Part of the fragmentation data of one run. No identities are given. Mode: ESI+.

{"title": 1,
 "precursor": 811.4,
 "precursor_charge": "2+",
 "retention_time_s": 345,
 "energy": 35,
 "mzs": [1222.5,1221.6,1166.5,1165.5,1164.5,1066.4,1065.5,793.9,793.1,788.3,737.9,736.9,723.0,722.3,681.4,680.3,667.0,666.1],
 "intensities": [0.091,0.070,0.051,0.158,0.081,0.073,0.067,0.066,0.059,0.143,0.052,1.000,0.145,0.048,0.046,0.668,0.045,0.193]}

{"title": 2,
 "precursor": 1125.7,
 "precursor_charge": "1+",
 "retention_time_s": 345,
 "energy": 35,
 "mzs": [1108.6,1107.6,1107.0,1097.5,1068.8,1067.6,1066.5,1063.8,1039.6,1038.5,996.7,995.8,968.6,950.6,900.3,865.5,864.7],
 "intensities": [0.018,0.246,0.017,0.043,0.042,1.000,0.108,0.014,0.064,0.011,0.065,0.030,0.018,0.012,0.011,0.029,0.014]}

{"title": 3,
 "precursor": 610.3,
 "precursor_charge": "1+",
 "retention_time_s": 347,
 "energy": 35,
 "mzs": [592.3,578.2,577.2,449.2,448.2,437.3,436.1,434.2,398.2,397.2,368.2,366.3,365.2,236.2,224.3,195.1,192.2,174.1],
 "intensities": [0.033,0.062,0.175,0.200,1.000,0.023,0.139,0.027,0.186,0.767,0.091,0.038,0.125,0.070,0.024,0.159,0.022,0.029]}

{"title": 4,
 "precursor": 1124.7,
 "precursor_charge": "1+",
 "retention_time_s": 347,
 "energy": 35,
 "mzs": [1107.7,1106.6,1105.5,1096.6,1095.6,1067.6,1066.6,1065.6,1062.7,1038.6,1037.6,995.6,994.6,949.5,899.5,898.4,864.5,863.6],
 "intensities": [0.019,0.271,0.102,0.033,0.016,0.085,1.000,0.548,0.024,0.067,0.036,0.075,0.061,0.020,0.017,0.015,0.040,0.029]}

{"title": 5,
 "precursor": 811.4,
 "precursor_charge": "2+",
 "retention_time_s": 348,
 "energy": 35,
 "mzs": [1222.5,1221.5,1166.5,1165.5,1164.5,1066.5,1065.4,994.4,793.7,788.5,787.8,737.5,736.6,727.7,722.7,681.0,680.1,666.1],
 "intensities": [0.114,0.108,0.044,0.148,0.230,0.061,0.088,0.056,0.085,0.153,0.073,0.184,1.000,0.056,0.183,0.122,0.737,0.230]}

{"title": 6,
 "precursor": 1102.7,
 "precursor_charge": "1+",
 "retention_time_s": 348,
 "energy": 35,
 "mzs": [1084.7,1044.5,1043.8,989.1,971.5,893.3,892.2,666.3,665.2,648.3,647.2,608.4,607.4,505.3,487.1,486.2,485.2,391.1],
 "intensities": [0.549,0.311,0.104,0.104,0.072,0.130,0.218,1.000,0.902,0.346,0.312,0.125,0.113,0.079,0.080,0.283,0.209,0.109]}

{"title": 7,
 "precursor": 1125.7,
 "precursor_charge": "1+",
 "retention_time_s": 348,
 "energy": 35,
 "mzs": [1108.6,1107.6,1106.8,1097.7,1068.6,1067.6,1066.8,1065.8,1063.7,1039.6,1038.5,996.5,995.5,968.5,949.6,900.4,865.3,864.5],
 "intensities": [0.023,0.256,0.032,0.032,0.083,1.000,0.231,0.024,0.026,0.061,0.013,0.080,0.046,0.034,0.012,0.015,0.016,0.018]}

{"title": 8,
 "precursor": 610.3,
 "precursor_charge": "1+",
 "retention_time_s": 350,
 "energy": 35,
 "mzs": [592.3,578.2,577.2,449.2,448.2,437.2,436.1,398.2,397.2,369.1,368.1,366.2,365.2,236.2,224.2,195.1,192.2,174.1],
 "intensities": [0.030,0.062,0.181,0.213,1.000,0.025,0.125,0.188,0.825,0.023,0.101,0.042,0.119,0.075,0.027,0.164,0.024,0.034]}

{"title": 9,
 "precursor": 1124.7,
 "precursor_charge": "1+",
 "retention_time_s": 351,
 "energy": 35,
 "mzs": [1107.8,1106.6,1105.5,1096.6,1095.6,1067.6,1066.6,1065.6,1062.6,1038.6,1037.6,995.6,994.5,949.6,912.4,899.5,864.5,863.4],
 "intensities": [0.019,0.280,0.110,0.035,0.016,0.072,1.000,0.436,0.012,0.065,0.021,0.089,0.043,0.029,0.012,0.018,0.031,0.027]}

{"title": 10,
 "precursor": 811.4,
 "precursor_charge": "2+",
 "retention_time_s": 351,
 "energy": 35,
 "mzs": [1222.5,1221.5,1165.5,1164.5,1066.4,1065.4,994.3,794.1,793.1,788.1,737.0,736.3,727.8,722.6,680.9,680.1,667.0,666.1],
 "intensities": [0.124,0.169,0.214,0.298,0.092,0.139,0.077,0.077,0.121,0.229,0.927,0.835,0.099,0.309,0.175,1.000,0.079,0.360]}

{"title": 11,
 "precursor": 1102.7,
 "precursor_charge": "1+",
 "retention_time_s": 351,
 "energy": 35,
 "mzs": [1084.7,1044.3,989.5,893.4,892.2,666.3,665.2,648.3,647.3,633.3,607.4,598.6,505.5,504.2,487.2,486.2,485.3,339.0],
 "intensities": [0.304,0.410,0.080,0.149,0.137,1.000,0.733,0.240,0.226,0.146,0.119,0.071,0.072,0.092,0.068,0.133,0.156,0.095]}

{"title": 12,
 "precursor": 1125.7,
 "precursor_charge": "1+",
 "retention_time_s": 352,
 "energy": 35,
 "mzs": [1108.7,1107.6,1106.5,1097.6,1096.7,1068.7,1067.6,1066.5,1065.6,1039.6,1038.5,996.6,995.5,950.4,900.5,899.4,865.5,864.3],
 "intensities": [0.017,0.264,0.089,0.026,0.019,0.075,1.000,0.440,0.039,0.062,0.025,0.085,0.050,0.028,0.019,0.014,0.028,0.033]}

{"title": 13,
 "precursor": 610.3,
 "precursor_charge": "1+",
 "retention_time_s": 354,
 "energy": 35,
 "mzs": [592.4,591.5,578.3,577.2,449.1,448.2,437.0,436.1,398.2,397.2,380.2,368.2,366.3,365.2,236.2,224.2,195.1,174.2],
 "intensities": [0.032,0.027,0.086,0.186,0.226,1.000,0.019,0.136,0.174,0.792,0.023,0.102,0.048,0.110,0.098,0.028,0.169,0.029]}

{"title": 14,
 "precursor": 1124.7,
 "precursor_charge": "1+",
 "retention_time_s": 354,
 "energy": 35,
 "mzs": [1107.7,1106.6,1105.6,1096.6,1067.6,1066.5,1065.6,1062.7,1038.6,1037.6,995.5,994.5,949.6,899.6,898.9,864.5,863.4,768.6],
 "intensities": [0.016,0.268,0.079,0.035,0.078,1.000,0.388,0.016,0.062,0.026,0.097,0.045,0.018,0.013,0.012,0.030,0.015,0.011]}

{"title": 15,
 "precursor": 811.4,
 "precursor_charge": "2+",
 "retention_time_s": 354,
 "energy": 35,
 "mzs": [1222.5,1221.5,1166.5,1165.5,1164.4,1066.3,1065.4,793.2,789.0,788.1,737.5,736.6,728.0,723.6,722.8,680.4,679.8,666.1],
 "intensities": [0.081,0.105,0.064,0.182,0.189,0.065,0.075,0.086,0.064,0.155,0.170,1.000,0.060,0.072,0.169,0.521,0.330,0.234]}

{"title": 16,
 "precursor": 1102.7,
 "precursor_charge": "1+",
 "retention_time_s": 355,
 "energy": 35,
 "mzs": [1084.5,1044.7,1044.1,860.3,834.3,666.2,665.2,648.3,647.2,633.0,608.2,607.2,536.4,505.3,487.3,486.3,485.2,339.3],
 "intensities": [0.300,0.112,0.176,0.058,0.063,1.000,0.592,0.293,0.178,0.089,0.077,0.076,0.057,0.067,0.055,0.180,0.206,0.054]}

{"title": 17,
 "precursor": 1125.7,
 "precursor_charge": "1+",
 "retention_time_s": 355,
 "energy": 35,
 "mzs": [1108.7,1107.5,1106.4,1097.6,1068.6,1067.6,1066.7,1065.6,1063.8,1039.7,1039.1,996.6,995.5,968.5,950.7,865.5,864.3,769.5],
 "intensities": [0.017,0.254,0.027,0.035,0.064,1.000,0.275,0.042,0.022,0.064,0.023,0.087,0.034,0.020,0.029,0.041,0.018,0.017]}

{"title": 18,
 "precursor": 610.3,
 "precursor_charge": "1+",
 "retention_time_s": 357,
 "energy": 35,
 "mzs": [592.2,591.3,578.3,577.2,449.2,448.2,437.2,436.1,434.2,398.2,397.3,368.2,366.3,365.2,236.2,224.1,195.1,174.1],
 "intensities": [0.025,0.020,0.061,0.178,0.234,1.000,0.020,0.127,0.025,0.186,0.798,0.110,0.055,0.117,0.083,0.032,0.176,0.032]}

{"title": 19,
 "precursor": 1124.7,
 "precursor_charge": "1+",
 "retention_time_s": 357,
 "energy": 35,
 "mzs": [1107.5,1106.6,1105.7,1096.7,1095.7,1067.6,1066.5,1065.5,1062.6,1038.5,1037.5,995.5,994.5,949.6,899.5,898.5,864.4,863.3],
 "intensities": [0.019,0.211,0.116,0.034,0.016,0.082,1.000,0.398,0.019,0.059,0.029,0.079,0.046,0.017,0.014,0.013,0.037,0.025]}

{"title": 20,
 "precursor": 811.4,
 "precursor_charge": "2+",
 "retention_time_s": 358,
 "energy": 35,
 "mzs": [1222.4,1221.5,1165.4,1164.4,1066.4,1065.4,793.9,793.1,788.9,788.1,737.0,736.3,727.8,723.5,722.7,680.5,679.8,666.1],
 "intensities": [0.101,0.121,0.234,0.192,0.083,0.121,0.060,0.097,0.081,0.211,1.000,0.441,0.088,0.060,0.242,0.717,0.352,0.281]}

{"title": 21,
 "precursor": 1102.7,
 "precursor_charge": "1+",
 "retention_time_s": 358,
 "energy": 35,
 "mzs": [1084.6,1044.3,971.5,893.4,892.4,875.3,835.5,666.3,665.2,648.2,647.2,633.4,608.2,607.2,487.3,486.4,485.3,339.3],
 "intensities": [0.425,0.281,0.064,0.054,0.115,0.040,0.072,1.000,0.780,0.301,0.266,0.066,0.140,0.118,0.058,0.244,0.125,0.071]}

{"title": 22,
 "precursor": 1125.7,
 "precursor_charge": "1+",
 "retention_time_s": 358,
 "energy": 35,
 "mzs": [1107.6,1106.6,1097.6,1096.6,1068.6,1067.6,1066.8,1066.0,1063.8,1039.6,996.5,995.4,968.7,950.5,949.6,900.5,865.5,864.5],
 "intensities": [0.283,0.083,0.024,0.018,0.084,1.000,0.504,0.085,0.023,0.059,0.074,0.062,0.017,0.016,0.017,0.035,0.017,0.020]}

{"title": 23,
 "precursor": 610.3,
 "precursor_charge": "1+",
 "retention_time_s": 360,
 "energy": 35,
 "mzs": [592.2,578.3,577.2,449.3,448.2,436.2,434.2,398.2,397.2,368.2,366.3,365.3,348.2,336.1,236.3,224.1,195.0,174.2],
 "intensities": [0.039,0.064,0.186,0.240,1.000,0.130,0.027,0.226,0.794,0.099,0.040,0.127,0.032,0.025,0.075,0.025,0.145,0.024]}

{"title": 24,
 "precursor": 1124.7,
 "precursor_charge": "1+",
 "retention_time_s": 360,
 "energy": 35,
 "mzs": [1107.7,1106.6,1105.6,1096.6,1067.6,1066.6,1065.6,1062.8,1038.6,1037.7,1022.6,995.6,994.7,977.4,949.7,899.6,898.7,864.4],
 "intensities": [0.018,0.264,0.040,0.036,0.064,1.000,0.212,0.020,0.066,0.014,0.012,0.075,0.032,0.010,0.018,0.015,0.010,0.035]}

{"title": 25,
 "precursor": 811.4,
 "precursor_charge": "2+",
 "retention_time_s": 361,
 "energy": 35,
 "mzs": [1222.5,1221.5,1165.5,1164.5,1066.5,1065.4,994.4,793.2,788.1,737.4,736.5,727.6,723.0,722.3,681.0,680.1,666.5,665.8],
 "intensities": [0.106,0.099,0.146,0.213,0.065,0.106,0.053,0.054,0.232,0.215,1.000,0.078,0.136,0.106,0.097,0.740,0.175,0.152]}

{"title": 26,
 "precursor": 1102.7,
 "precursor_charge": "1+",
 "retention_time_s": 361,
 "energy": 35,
 "mzs": [1084.6,1044.5,1043.9,892.7,892.0,856.4,745.6,666.2,665.2,648.3,647.3,608.5,607.0,487.2,486.2,485.3,372.3,339.2],
 "intensities": [0.315,0.179,0.128,0.063,0.070,0.042,0.042,1.000,0.576,0.148,0.135,0.040,0.039,0.034,0.107,0.104,0.059,0.048]}

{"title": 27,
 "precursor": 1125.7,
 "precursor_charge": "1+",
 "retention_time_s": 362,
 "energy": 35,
 "mzs": [1108.6,1107.6,1106.9,1097.7,1068.7,1067.6,1066.9,1063.6,1039.6,1038.6,996.6,995.9,994.7,968.5,950.6,900.5,865.5,864.6],
 "intensities": [0.031,0.311,0.068,0.050,0.068,1.000,0.438,0.038,0.059,0.016,0.085,0.045,0.013,0.023,0.025,0.018,0.028,0.035]}

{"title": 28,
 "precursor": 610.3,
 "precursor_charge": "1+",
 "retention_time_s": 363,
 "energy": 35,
 "mzs": [592.2,591.2,578.3,577.2,449.2,448.2,436.2,398.2,397.2,369.1,368.2,366.2,365.2,348.2,236.2,224.3,195.2,174.2],
 "intensities": [0.030,0.022,0.066,0.185,0.217,1.000,0.104,0.181,0.759,0.023,0.099,0.044,0.119,0.024,0.073,0.031,0.149,0.032]}

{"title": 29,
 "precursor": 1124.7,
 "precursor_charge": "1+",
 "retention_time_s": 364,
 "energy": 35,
 "mzs": [1107.7,1106.6,1105.6,1096.6,1067.6,1066.6,1065.8,1062.6,1038.6,1037.6,995.6,994.8,967.5,949.6,899.5,864.5,863.4,786.6],
 "intensities": [0.021,0.260,0.045,0.043,0.094,1.000,0.343,0.021,0.061,0.013,0.075,0.037,0.014,0.024,0.023,0.030,0.022,0.013]}

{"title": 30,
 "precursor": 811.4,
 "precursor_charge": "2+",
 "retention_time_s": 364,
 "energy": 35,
 "mzs": [1222.5,1221.4,1165.5,1164.5,1066.5,1065.4,793.9,793.2,789.0,788.2,737.4,736.7,723.4,722.7,680.8,680.1,666.9,666.2],
 "intensities": [0.102,0.092,0.247,0.201,0.138,0.087,0.077,0.126,0.073,0.173,0.477,1.000,0.100,0.192,0.233,0.879,0.135,0.258]}

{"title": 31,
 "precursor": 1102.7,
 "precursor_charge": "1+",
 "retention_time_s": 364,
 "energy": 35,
 "mzs": [1084.6,1074.3,1044.4,1043.7,892.5,747.5,666.4,665.2,648.3,647.2,607.4,514.3,504.3,487.1,486.2,485.5,391.2,338.9],
 "intensities": [0.390,0.067,0.257,0.075,0.061,0.065,1.000,0.626,0.267,0.292,0.103,0.061,0.078,0.071,0.264,0.099,0.056,0.072]}

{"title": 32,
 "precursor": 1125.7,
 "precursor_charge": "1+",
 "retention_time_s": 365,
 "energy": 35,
 "mzs": [1108.6,1107.5,1097.7,1068.6,1067.6,1066.7,1039.6,1038.7,996.6,995.5,968.5,950.5,900.7,883.4,865.4,864.5,787.6],
 "intensities": [0.026,0.355,0.038,0.059,1.000,0.266,0.054,0.016,0.081,0.035,0.013,0.021,0.013,0.012,0.028,0.021,0.011]}

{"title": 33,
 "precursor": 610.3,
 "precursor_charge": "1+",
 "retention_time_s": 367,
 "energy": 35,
 "mzs": [592.2,578.3,577.2,449.2,448.2,437.1,436.1,434.3,398.3,397.3,368.2,366.3,365.2,336.2,236.2,224.2,195.1,174.3],
 "intensities": [0.029,0.068,0.184,0.226,1.000,0.026,0.137,0.025,0.225,0.778,0.106,0.050,0.113,0.025,0.076,0.026,0.165,0.026]}

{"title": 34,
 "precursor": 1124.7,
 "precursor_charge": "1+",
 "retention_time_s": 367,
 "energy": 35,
 "mzs": [1107.7,1106.6,1105.6,1096.7,1067.5,1066.5,1065.5,1062.6,1038.5,1037.4,995.5,994.7,967.6,949.8,912.7,899.5,864.5,863.6],
 "intensities": [0.024,0.263,0.073,0.036,0.081,1.000,0.354,0.018,0.075,0.012,0.066,0.043,0.014,0.017,0.012,0.017,0.027,0.014]}

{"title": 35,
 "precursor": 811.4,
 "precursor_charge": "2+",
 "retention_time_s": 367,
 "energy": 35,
 "mzs": [1222.4,1221.4,1165.4,1164.4,1066.4,1065.3,994.4,794.1,793.3,788.5,787.7,737.4,736.6,727.6,722.6,680.5,679.8,666.1],
 "intensities": [0.098,0.096,0.185,0.209,0.066,0.092,0.050,0.049,0.080,0.124,0.093,0.229,1.000,0.083,0.223,0.452,0.411,0.233]}

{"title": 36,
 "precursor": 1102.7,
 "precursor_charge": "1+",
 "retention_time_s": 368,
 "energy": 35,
 "mzs": [1084.6,1044.3,988.7,893.4,892.3,835.1,666.3,665.2,648.2,647.3,608.2,607.3,514.3,486.3,485.2,392.3,372.2,339.2],
 "intensities": [0.356,0.425,0.068,0.130,0.128,0.084,1.000,0.818,0.301,0.357,0.107,0.086,0.071,0.192,0.230,0.059,0.059,0.092]}

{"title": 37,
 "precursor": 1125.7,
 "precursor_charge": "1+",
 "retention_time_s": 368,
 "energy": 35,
 "mzs": [1108.7,1107.7,1106.8,1097.7,1096.7,1068.6,1067.6,1066.5,1063.4,1039.5,1038.7,996.5,995.6,950.6,949.6,900.6,865.6,864.5],
 "intensities": [0.016,0.262,0.104,0.038,0.020,0.073,1.000,0.463,0.026,0.061,0.029,0.087,0.037,0.033,0.015,0.021,0.026,0.036]}

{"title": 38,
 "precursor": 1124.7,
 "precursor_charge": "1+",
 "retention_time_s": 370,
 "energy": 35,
 "mzs": [1106.8,1066.4],
 "intensities": [1.000,0.183]}

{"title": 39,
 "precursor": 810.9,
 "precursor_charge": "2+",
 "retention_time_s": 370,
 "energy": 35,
 "mzs": [1222.6,1221.6,1165.5,1164.5,1066.4,1065.4,994.4,793.0,788.1,737.0,736.4,727.6,723.5,722.6,680.4,679.7,671.3,666.0],
 "intensities": [0.075,0.174,0.146,0.285,0.068,0.112,0.065,0.081,0.206,0.588,1.000,0.124,0.043,0.293,0.570,0.537,0.045,0.365]}

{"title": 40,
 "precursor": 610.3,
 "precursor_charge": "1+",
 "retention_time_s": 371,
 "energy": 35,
 "mzs": [591.2,578.2,577.2,449.3,448.2,436.2,435.6,434.2,398.3,397.2,380.0,368.1,366.2,365.2,348.1,236.1,195.2,174.2],
 "intensities": [0.031,0.114,0.202,0.324,0.882,0.095,0.028,0.037,0.285,1.000,0.028,0.135,0.044,0.160,0.031,0.084,0.209,0.039]}

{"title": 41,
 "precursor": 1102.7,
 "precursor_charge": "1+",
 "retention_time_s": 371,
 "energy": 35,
 "mzs": [1084.4,1044.3,971.4,892.7,860.4,835.4,666.2,665.2,648.3,647.4,638.4,618.2,607.4,486.3,485.4,391.0,340.3,339.3],
 "intensities": [0.350,0.290,0.088,0.100,0.166,0.166,1.000,0.915,0.172,0.069,0.260,0.096,0.166,0.250,0.249,0.072,0.076,0.161]}

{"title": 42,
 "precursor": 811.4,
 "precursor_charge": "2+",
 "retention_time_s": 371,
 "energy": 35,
 "mzs": [1222.5,1221.5,1165.5,1164.5,1066.4,1065.3,793.6,792.7,788.5,787.7,737.4,736.6,727.6,723.1,722.3,681.0,680.0,666.0],
 "intensities": [0.070,0.109,0.143,0.189,0.066,0.104,0.056,0.058,0.157,0.056,0.212,1.000,0.053,0.144,0.071,0.137,0.639,0.234]}

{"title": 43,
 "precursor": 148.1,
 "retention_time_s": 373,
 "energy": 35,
 "mzs": [131.2,130.1,102.2,84.2],
 "intensities": [0.015,1.000,0.214,0.017]}

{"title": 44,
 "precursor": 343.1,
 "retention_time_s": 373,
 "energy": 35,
 "mzs": [328.1,325.9,324.7,315.1,311.0,306.9,297.0,296.3,288.3,270.7,269.0,254.7,219.2,217.3,210.4,176.1,145.3,127.4],
 "intensities": [0.346,0.365,1.000,0.605,0.076,0.107,0.142,0.109,0.060,0.048,0.049,0.042,0.054,0.048,0.046,0.076,0.039,0.045]}

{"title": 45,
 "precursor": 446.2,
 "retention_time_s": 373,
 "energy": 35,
 "mzs": [429.9,428.0,411.5,400.0,381.8,343.3,342.0,316.8,293.0,284.3,266.3,262.9,261.1,204.2],
 "intensities": [0.764,0.512,0.275,0.476,0.379,0.715,0.781,0.190,0.181,0.346,1.000,0.345,0.272,0.273]}

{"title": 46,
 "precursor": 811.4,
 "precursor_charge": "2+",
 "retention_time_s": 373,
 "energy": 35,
 "mzs": [1222.5,1221.5,1165.5,1164.5,1066.4,1065.4,994.4,793.9,793.2,788.1,737.5,736.6,727.7,723.0,722.3,681.0,680.1,666.1],
 "intensities": [0.093,0.088,0.122,0.154,0.070,0.078,0.048,0.043,0.058,0.146,0.230,1.000,0.059,0.135,0.062,0.107,0.604,0.219]}

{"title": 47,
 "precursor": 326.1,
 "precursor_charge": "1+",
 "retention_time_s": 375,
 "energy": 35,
 "mzs": [308.1,289.9,289.1,282.1,271.9,270.2,269.3,268.1,260.2,259.5,253.9,224.0,164.1,163.1,146.0,145.1,128.2,127.2],
 "intensities": [0.095,1.000,0.174,0.235,0.318,0.046,0.427,0.110,0.053,0.080,0.137,0.038,0.067,0.115,0.064,0.086,0.047,0.070]}

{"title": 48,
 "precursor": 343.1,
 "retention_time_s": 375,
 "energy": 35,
 "mzs": [334.9,328.2,327.4,326.0,325.0,315.2,306.5,302.1,297.2,290.1,289.0,283.0,274.4,271.5,236.1,227.1,181.3,163.2],
 "intensities": [0.078,0.079,0.091,0.494,1.000,0.238,0.040,0.047,0.170,0.119,0.077,0.061,0.040,0.076,0.058,0.040,0.099,0.041]}

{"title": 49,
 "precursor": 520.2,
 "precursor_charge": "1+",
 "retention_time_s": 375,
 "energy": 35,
 "mzs": [502.2,501.3,416.9,415.9,324.3,319.2,282.2,255.0,162.8],
 "intensities": [0.065,0.113,0.025,0.172,0.053,0.020,0.153,1.000,0.104]}

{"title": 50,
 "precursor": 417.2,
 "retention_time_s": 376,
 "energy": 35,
 "mzs": [400.5,399.4,389.0,382.3,380.8,360.2,329.1,327.2,325.0,316.1,270.5,255.0,193.1,169.2,162.9,144.7,129.0,127.2],
 "intensities": [0.019,0.029,0.030,0.018,0.050,0.037,0.030,0.055,0.048,0.037,0.015,1.000,0.032,0.038,0.206,0.053,0.048,0.127]}

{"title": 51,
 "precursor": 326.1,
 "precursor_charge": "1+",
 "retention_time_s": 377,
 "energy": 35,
 "mzs": [308.2,289.9,289.0,282.1,272.0,271.3,270.3,269.3,268.1,260.2,259.4,254.0,213.2,212.2,164.0,162.9,145.1,127.0],
 "intensities": [0.061,0.869,0.155,0.215,0.151,0.048,0.087,1.000,0.276,0.044,0.085,0.110,0.030,0.028,0.036,0.043,0.060,0.048]}

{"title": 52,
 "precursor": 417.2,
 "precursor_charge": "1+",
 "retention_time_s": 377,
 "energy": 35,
 "mzs": [399.2,325.9,324.9,255.0,254.4,252.6,237.1,200.7,173.0,171.1,163.0,161.8,144.7,129.5,127.1],
 "intensities": [0.017,0.073,0.155,1.000,0.087,0.039,0.049,0.033,0.013,0.044,0.292,0.014,0.029,0.011,0.064]}

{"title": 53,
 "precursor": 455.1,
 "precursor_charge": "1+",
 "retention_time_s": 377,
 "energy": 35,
 "mzs": [436.4,424.2,320.5,308.3,302.0,293.3,271.0,249.3,161.2],
 "intensities": [0.190,0.082,0.090,0.139,0.158,1.000,0.129,0.228,0.169]}

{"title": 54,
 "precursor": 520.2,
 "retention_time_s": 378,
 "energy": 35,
 "mzs": [503.3,428.3,417.7,406.7,324.6,255.0,240.2],
 "intensities": [0.091,0.076,0.128,0.151,0.091,1.000,0.093]}

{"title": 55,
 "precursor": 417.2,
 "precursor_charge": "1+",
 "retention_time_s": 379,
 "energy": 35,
 "mzs": [352.8,328.9,325.4,324.7,254.9,237.0,219.0,171.2,163.0,145.0,126.9],
 "intensities": [0.017,0.025,0.015,0.101,1.000,0.020,0.010,0.023,0.163,0.028,0.019]}

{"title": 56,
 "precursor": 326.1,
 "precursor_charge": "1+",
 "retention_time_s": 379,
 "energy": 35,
 "mzs": [308.0,290.0,289.4,288.6,282.0,272.1,271.2,270.2,269.2,268.2,259.9,253.9,244.5,236.3,213.2,212.2,163.2,128.2],
 "intensities": [0.018,0.104,0.089,0.034,0.119,0.041,0.021,0.098,1.000,0.238,0.034,0.028,0.016,0.028,0.043,0.025,0.028,0.018]}

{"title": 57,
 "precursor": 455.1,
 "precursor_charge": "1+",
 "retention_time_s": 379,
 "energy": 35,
 "mzs": [437.6,419.4,383.3,338.7,293.2,193.1],
 "intensities": [0.475,0.771,0.216,0.448,1.000,0.312]}

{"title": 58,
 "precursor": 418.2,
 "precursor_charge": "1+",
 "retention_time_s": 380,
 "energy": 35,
 "mzs": [401.3,400.1,382.1,346.1,343.1,325.5,304.1,303.4,286.2,256.1,254.7,164.2,163.0],
 "intensities": [0.373,0.694,0.132,0.161,0.741,0.129,0.446,0.715,1.000,0.595,0.417,0.119,0.746]}

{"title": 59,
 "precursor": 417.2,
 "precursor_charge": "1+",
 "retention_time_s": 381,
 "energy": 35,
 "mzs": [324.9,324.2,255.0,236.9,219.2,171.3,163.0,145.0,127.0],
 "intensities": [0.092,0.040,1.000,0.027,0.014,0.023,0.261,0.045,0.013]}

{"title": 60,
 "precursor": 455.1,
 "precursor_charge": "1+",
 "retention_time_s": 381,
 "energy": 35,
 "mzs": [418.7,394.3,324.9,293.1],
 "intensities": [0.079,0.147,0.122,1.000]}

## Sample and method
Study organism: Spinacia oleracea
MS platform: LTQ-FT (Thermo Fisher Scientific)
This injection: tissue: leaf; organism: Spinacia oleracea; treatment: normal film; cultivar: Kanaji
